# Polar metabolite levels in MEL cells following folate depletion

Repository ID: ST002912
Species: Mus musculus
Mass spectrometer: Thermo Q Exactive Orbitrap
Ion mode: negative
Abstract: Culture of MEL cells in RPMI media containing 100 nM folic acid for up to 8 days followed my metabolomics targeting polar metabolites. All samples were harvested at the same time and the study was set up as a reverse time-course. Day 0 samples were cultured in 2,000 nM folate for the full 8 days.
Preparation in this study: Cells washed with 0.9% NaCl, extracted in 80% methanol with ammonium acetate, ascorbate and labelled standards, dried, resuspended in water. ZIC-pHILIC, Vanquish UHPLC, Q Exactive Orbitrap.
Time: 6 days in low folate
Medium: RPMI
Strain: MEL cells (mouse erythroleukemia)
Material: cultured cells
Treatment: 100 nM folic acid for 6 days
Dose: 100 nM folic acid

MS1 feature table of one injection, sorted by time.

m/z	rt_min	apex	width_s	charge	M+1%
188.093	3.02	5.1e4	35	-	-
217.072	3.02	4.0e4	32	-	-
156.953	3.02	3.4e4	97	-	-
257.079	3.02	2.9e4	12	-	-
120.057	3.02	2.4e4	34	-	-
194.906	3.04	3.2e5	117	-	-
108.997	3.04	4.2e4	9	-	-
85.066	3.04	3.3e4	16	-	-
192.104	3.04	2.9e4	67	-	-
157.051	3.07	8.5e4	54	-	-
223.603	3.07	3.5e4	16	-	-
252.074	3.07	2.9e4	81	-	-
235.954	3.07	2.9e4	51	-	-
273.092	3.09	9.1e4	32	-	-
98.949	3.09	4.2e4	12	-	-
150.002	3.09	3.1e4	43	-	-
141.067	3.09	2.7e4	31	-	-
460.178	3.09	2.6e4	9	-	-
170.997	3.12	8.9e4	239	-	-
250.037	3.12	4.7e4	133	-	-
105.056	3.12	3.8e4	13	-	-
448.214	3.12	3.7e4	22	-	-
308.297	3.12	2.5e4	12	-	-
146.966	3.14	4.3e4	37	-	-
243.161	3.14	4.0e4	44	-	-
353.028	3.14	3.2e4	10	-	-
241.182	3.14	2.7e4	67	-	-
181.088	3.14	2.6e4	44	-	-
375.032	3.17	1.2e5	18	1	30
101.989	3.17	2.9e4	44	-	-
95.025	3.17	2.6e4	25	-	-
177.093	3.17	2.6e4	26	-	-
157.015	3.17	2.6e4	10	-	-
179.072	3.17	2.4e4	13	-	-
161.046	3.19	3.3e5	21	-	-
154.015	3.19	2.9e4	38	-	-
226.109	3.19	2.7e4	37	-	-
205.036	3.21	3.2e5	28	1	9
176.021	3.21	2.2e5	15	2	19
186.114	3.21	8.2e4	28	-	-
